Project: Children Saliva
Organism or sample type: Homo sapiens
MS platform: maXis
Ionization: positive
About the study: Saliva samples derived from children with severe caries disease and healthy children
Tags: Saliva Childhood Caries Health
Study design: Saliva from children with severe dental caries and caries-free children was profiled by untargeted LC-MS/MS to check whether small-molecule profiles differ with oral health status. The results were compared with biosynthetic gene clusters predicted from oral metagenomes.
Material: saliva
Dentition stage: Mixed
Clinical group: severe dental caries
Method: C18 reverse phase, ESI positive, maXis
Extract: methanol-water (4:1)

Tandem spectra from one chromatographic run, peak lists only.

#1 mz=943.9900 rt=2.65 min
**+++ (33-100%)** 464.960	625.008	605.884	676.283	757.849	323.158	620.152	463.455	531.920	850.601	887.592	559.636	841.741
**++ (8-33%)** 425.044	822.940	341.933	572.250	716.331

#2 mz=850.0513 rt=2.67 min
**+++ (33-100%)** 808.001
**++ (8-33%)** 675.983	850.062	809.005	563.958	317.935	391.931	636.014	722.425	455.878	676.951	686.201	709.767	461.987	277.022	484.962	320.916
**+ (0-8%)** 248.904

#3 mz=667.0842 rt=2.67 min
**+++ (33-100%)** 622.031
**++ (8-33%)** 623.036	540.013	631.433	374.168
**+ (0-8%)** 289.933	338.090	477.989	159.028	248.922	249.930	539.975	527.174	547.142	200.983	302.142	557.087	320.009

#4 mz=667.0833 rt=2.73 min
**+++ (33-100%)** 622.029
**++ (8-33%)** 623.033	252.928	593.437	539.995
**+ (0-8%)** 348.392	307.964	309.059	352.936	351.972	354.928	476.004	288.984	457.747	578.111	393.977	289.937	439.124

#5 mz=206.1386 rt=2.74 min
**+++ (33-100%)** 206.136
**++ (8-33%)** 186.953

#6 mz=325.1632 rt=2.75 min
**+++ (33-100%)** 325.163
**++ (8-33%)** 266.863	183.104	95.083	249.838	301.073	202.868	290.949	255.030	162.970	244.078	228.083	149.018	287.258	307.300
**+ (0-8%)** 247.036

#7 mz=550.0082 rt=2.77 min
**+++ (33-100%)** 526.998	538.493	115.961	538.998
**++ (8-33%)** 527.502	133.970	310.892	470.992	527.999	526.511	206.076	474.956	246.061	420.185	543.970	334.963	492.147	516.986

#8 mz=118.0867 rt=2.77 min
**+++ (33-100%)** 118.085
**++ (8-33%)** 108.014

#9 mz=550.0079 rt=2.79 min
**+++ (33-100%)** 526.987	408.390	539.004
**++ (8-33%)** 227.092	523.610	531.499	164.946	511.400	538.510	496.008	115.960	529.000	202.818	539.492	229.917	324.948	323.851	321.933

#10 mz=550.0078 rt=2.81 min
**+++ (33-100%)** 526.991	115.962
**++ (8-33%)** 527.985	527.495	538.504	548.367	508.975	470.994	539.008	166.940	528.508	525.999	229.924	448.254	374.786	539.535	278.901	496.455

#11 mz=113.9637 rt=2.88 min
**+++ (33-100%)** 113.963
**++ (8-33%)** 95.049
**+ (0-8%)** 90.946

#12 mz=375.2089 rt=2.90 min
**+++ (33-100%)** 267.131	195.098	163.073	177.087	343.181	207.099	239.123
**++ (8-33%)** 285.145	361.198	165.091	314.159	311.158	344.186	271.148	206.081	283.151	237.125	268.131

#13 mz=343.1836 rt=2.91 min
**+++ (33-100%)** 267.132	165.086	163.073	177.085	208.097	282.123	207.098
**++ (8-33%)** 237.133	245.821	285.153	164.076	214.153	237.104	283.144	267.047	268.130	178.090	204.933

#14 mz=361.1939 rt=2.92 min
**+++ (33-100%)** 163.075	267.132	329.174	185.077	331.166	193.062	207.106	299.181	135.117	354.785
**++ (8-33%)** 300.108	336.905	342.105	211.111	269.998	339.016	305.285	167.002

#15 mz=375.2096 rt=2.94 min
**+++ (33-100%)** 343.183	267.130	163.073	195.098	283.152	361.194	207.098	285.140
**++ (8-33%)** 177.089	314.160	311.159	239.125	344.187	268.129	271.151	165.088	284.150	362.195

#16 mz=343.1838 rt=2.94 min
**+++ (33-100%)** 267.132	163.071	177.088	195.099
**++ (8-33%)** 207.097	268.131	283.155	235.103	165.090	237.122	151.075	271.151	238.101	343.179	311.171	285.143	314.157	239.119

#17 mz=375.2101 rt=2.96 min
**+++ (33-100%)** 267.132	343.184	163.071
**++ (8-33%)** 311.156	361.193	207.099	285.140	283.152	177.088	165.087	195.100	314.156	239.123	238.104	268.133	235.105	282.128	206.077

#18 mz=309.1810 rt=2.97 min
**+++ (33-100%)** 309.183	120.082
**++ (8-33%)** 173.104	175.044	155.108	287.893	137.010	220.971	202.920	234.070	121.086	196.100
**+ (0-8%)** 151.092	117.067	139.005	260.263	144.100	130.082

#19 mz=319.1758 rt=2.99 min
**+++ (33-100%)** 225.108	163.072	181.083	287.151
**++ (8-33%)** 151.074	267.109	192.849	272.852	238.832	211.070	165.095	232.016	207.098	257.130	245.105
**+ (0-8%)** 163.978	308.921

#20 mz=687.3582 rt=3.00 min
**+++ (33-100%)** 355.170	293.130	325.157
**++ (8-33%)** 356.169	294.131	426.938	229.062	263.121	609.984
**+ (0-8%)** 188.048	477.926	450.118	623.091	523.988	555.846	577.069	327.169	357.167

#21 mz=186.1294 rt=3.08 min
**+++ (33-100%)** 163.940	186.128	145.928	163.111	145.105	142.081	163.986	127.071
**++ (8-33%)** 114.974	159.974	89.041	144.002	158.118	169.103	173.048	162.904	172.041	126.970

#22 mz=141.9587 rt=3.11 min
**+++ (33-100%)** 97.969
**++ (8-33%)** 113.964	141.958	98.972	115.963

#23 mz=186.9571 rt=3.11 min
**+++ (33-100%)** 163.113	145.934	135.083	128.088	99.065	164.115	163.935
**++ (8-33%)** 158.115	145.104	163.963	75.023	145.958	118.943	135.946	144.989	143.980	167.971	145.992

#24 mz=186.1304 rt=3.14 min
**+++ (33-100%)** 186.129	163.115	145.105
**++ (8-33%)** 163.938	181.124	143.961	145.926	181.951	145.993	167.107	161.970	142.963	141.095	146.111	157.993	119.948	158.126	171.013

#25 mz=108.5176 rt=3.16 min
**+++ (33-100%)** 98.512	89.507
**++ (8-33%)** 97.515
**+ (0-8%)** 83.495

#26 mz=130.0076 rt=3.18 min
**+++ (33-100%)** 130.009
**++ (8-33%)** 120.024	99.015	97.040	106.988	88.958	88.910	95.052
**+ (0-8%)** 111.078

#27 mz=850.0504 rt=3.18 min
**+++ (33-100%)** 807.998
**++ (8-33%)** 809.010	675.997	543.951	319.932	810.006
**+ (0-8%)** 299.922	583.987	351.983	187.944	617.038	344.929	275.216	411.953	769.044	719.495	737.697	367.053

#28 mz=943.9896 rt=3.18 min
**+++ (33-100%)** 943.998
**++ (8-33%)** 406.935	383.920	871.943	580.900	941.564	931.056
**+ (0-8%)** 791.688	899.257	883.681	878.037	896.888	677.285	586.950

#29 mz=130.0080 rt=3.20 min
**+++ (33-100%)** 88.980	130.010	113.066	114.979
**+ (0-8%)** 87.956

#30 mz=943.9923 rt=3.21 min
**+++ (33-100%)** 943.987
**++ (8-33%)** 469.323	729.227	194.075	319.111	786.905	660.913	908.123	410.009
**+ (0-8%)** 871.561	606.191	939.556	502.801	685.924	793.748	929.186	608.249	861.342

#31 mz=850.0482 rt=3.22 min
**+++ (33-100%)** 807.998
**++ (8-33%)** 850.045	808.995	675.970	359.951	431.943	808.202	451.970
**+ (0-8%)** 159.070	303.974	387.914	501.606	563.971	348.965	227.107	439.002	655.956	236.958

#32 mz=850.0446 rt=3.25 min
**+++ (33-100%)** 808.001
**++ (8-33%)** 850.041	809.004	675.993	337.989
**+ (0-8%)** 564.012	543.959	411.936	748.375	299.931	541.286	826.054	630.983	656.965	595.167	727.854	696.003	774.891

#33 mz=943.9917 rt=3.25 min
**+++ (33-100%)** 943.994
**++ (8-33%)** 158.872	380.727	922.008	460.931	754.975	464.455	716.000	823.026	847.583	646.123	487.249	880.072
**+ (0-8%)** 689.992	805.663

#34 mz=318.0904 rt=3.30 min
**+++ (33-100%)** 216.048	246.060	258.061
**++ (8-33%)** 167.014	287.063	275.086	318.095	301.155	193.195	262.078	287.086	113.066	295.875	259.025	295.143	247.057	262.842	192.839

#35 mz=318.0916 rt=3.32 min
**+++ (33-100%)** 216.050	246.059	258.064	247.069
**++ (8-33%)** 227.055	244.067	187.018	252.810	238.150	254.140	260.050	240.092	311.852	228.054	253.074	217.058	192.969	259.072

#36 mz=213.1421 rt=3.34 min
**+++ (33-100%)** 213.143
**++ (8-33%)** 195.134	131.928
**+ (0-8%)** 111.036	112.045	171.977	197.110	193.111	186.964	129.046	113.956	136.878	179.094	195.981	143.998	180.104	198.117

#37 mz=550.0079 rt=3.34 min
**+++ (33-100%)** 526.994	538.501	115.957
**++ (8-33%)** 333.057	133.967	527.501	113.965	414.867	462.017	506.497	517.981	509.043	539.041	330.089	541.278	166.005	529.489	256.966

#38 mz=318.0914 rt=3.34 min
**+++ (33-100%)** 216.047	246.064	167.018
**++ (8-33%)** 258.063	259.060	185.029	318.095	216.075	217.068	248.078	230.038	169.010	257.068	200.035	209.063	209.139	225.109	240.833

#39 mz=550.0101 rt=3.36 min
**+++ (33-100%)** 526.992	538.497	115.961	550.004
**++ (8-33%)** 240.041	229.919	527.488	530.551	284.066	133.968	523.911	453.949	319.930	461.980	473.566	95.009	463.073	250.917

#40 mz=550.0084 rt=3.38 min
**+++ (33-100%)** 526.995	115.960
**++ (8-33%)** 538.501	527.511	241.040	538.998	161.029	275.014	539.530	525.956	411.935	436.075	415.076	461.984	550.014	321.920	453.951	166.937

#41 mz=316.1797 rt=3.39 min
**+++ (33-100%)** 163.071	239.124
**++ (8-33%)** 177.086	209.112	164.083	240.085	210.117	241.136
**+ (0-8%)** 128.054	152.079	235.095	189.124	240.118	143.066	208.093	228.935	178.853	279.238

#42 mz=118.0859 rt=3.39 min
**+++ (33-100%)** 118.086
**++ (8-33%)** 117.090	118.048
**+ (0-8%)** 118.553

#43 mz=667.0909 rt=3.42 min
**+++ (33-100%)** 622.029
**++ (8-33%)** 621.956	540.012	623.025	624.191	248.915	395.942	434.291	383.122	623.257	299.906	518.005	622.138	289.160	614.925
**+ (0-8%)** 665.439	455.982	602.072

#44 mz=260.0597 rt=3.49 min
**+++ (33-100%)** 260.059	149.025	239.081	113.059	172.038
**++ (8-33%)** 228.098	219.086

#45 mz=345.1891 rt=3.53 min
**+++ (33-100%)** 163.074	239.124	207.101	334.010	269.138	283.150	131.070
**++ (8-33%)** 115.052	263.042	141.088	177.081	229.922	157.010	193.085	240.930	262.017	304.999	250.029

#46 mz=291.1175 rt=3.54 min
**+++ (33-100%)** 248.049	173.885	289.137	246.053	163.069	265.064	171.019	249.058	255.119
**++ (8-33%)** 206.063	223.118	271.211	169.195	137.025	275.128	208.024
**+ (0-8%)** 156.992

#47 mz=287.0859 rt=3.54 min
**+++ (33-100%)** 246.060	167.016
**++ (8-33%)** 226.053	244.062	247.061	187.022	184.044	264.066
**+ (0-8%)** 287.084	262.077	168.021	131.060	227.056	162.091	185.027	248.055	166.032

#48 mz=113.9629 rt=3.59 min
**+++ (33-100%)** 113.964
**++ (8-33%)** 94.007

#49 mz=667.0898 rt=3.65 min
**+++ (33-100%)** 622.027
**++ (8-33%)** 620.968	510.784	623.024	332.958	493.533	115.958	345.190	596.537
**+ (0-8%)** 393.990	331.833	373.950	477.985	643.797	251.967	492.012	306.940	413.990

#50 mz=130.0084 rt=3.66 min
**+++ (33-100%)** 130.005	83.050	104.968	95.048
**++ (8-33%)** 113.022

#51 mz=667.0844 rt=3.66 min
**+++ (33-100%)** 622.030
**++ (8-33%)** 623.026	606.672	385.175	229.920	460.868	289.949	392.057	293.832	540.008	478.001	478.990	647.009	153.022
**+ (0-8%)** 329.959	665.066	665.366	626.955

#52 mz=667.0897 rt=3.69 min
**+++ (33-100%)** 622.035	623.028
**++ (8-33%)** 609.291	480.518	393.821	413.975	246.921	486.574	625.025	524.320	244.974	621.242	200.954	417.799	479.002	445.358	291.937	320.823

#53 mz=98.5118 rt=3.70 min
**+++ (33-100%)** 77.999	87.005	96.010

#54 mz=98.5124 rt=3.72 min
**+++ (33-100%)** 82.994	78.002	87.002

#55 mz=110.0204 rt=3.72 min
**+++ (33-100%)** 110.020	87.006
**++ (8-33%)** 77.999	99.016	89.008	99.033	90.008	82.996
**+ (0-8%)** 99.950	105.012	102.027	99.101

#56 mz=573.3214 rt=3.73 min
**+++ (33-100%)** 283.149	177.088	315.175
**++ (8-33%)** 207.094	541.285	195.101	311.175	227.124	354.027	208.096	224.990	228.085	384.868	488.513	316.185	179.100	458.705	542.290

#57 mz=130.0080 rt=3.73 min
**+++ (33-100%)** 130.008
**++ (8-33%)** 106.993	111.043	124.999	89.002
**+ (0-8%)** 113.057

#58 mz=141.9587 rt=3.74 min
**+++ (33-100%)** 97.969
**++ (8-33%)** 141.959	138.989	131.980	126.054	115.975
**+ (0-8%)** 121.894

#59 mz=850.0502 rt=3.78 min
**+++ (33-100%)** 807.996	850.044
**++ (8-33%)** 675.982	809.002	563.958	370.901	237.954	655.890	292.927	299.923	543.960	320.917	503.948	569.962	246.912
**+ (0-8%)** 293.127	489.080	741.467

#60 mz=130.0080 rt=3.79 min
**+++ (33-100%)** 130.008
**++ (8-33%)** 120.029	124.962	95.047	113.045	106.990	110.019	111.972	114.973	113.966	86.018	126.967
**+ (0-8%)** 110.069
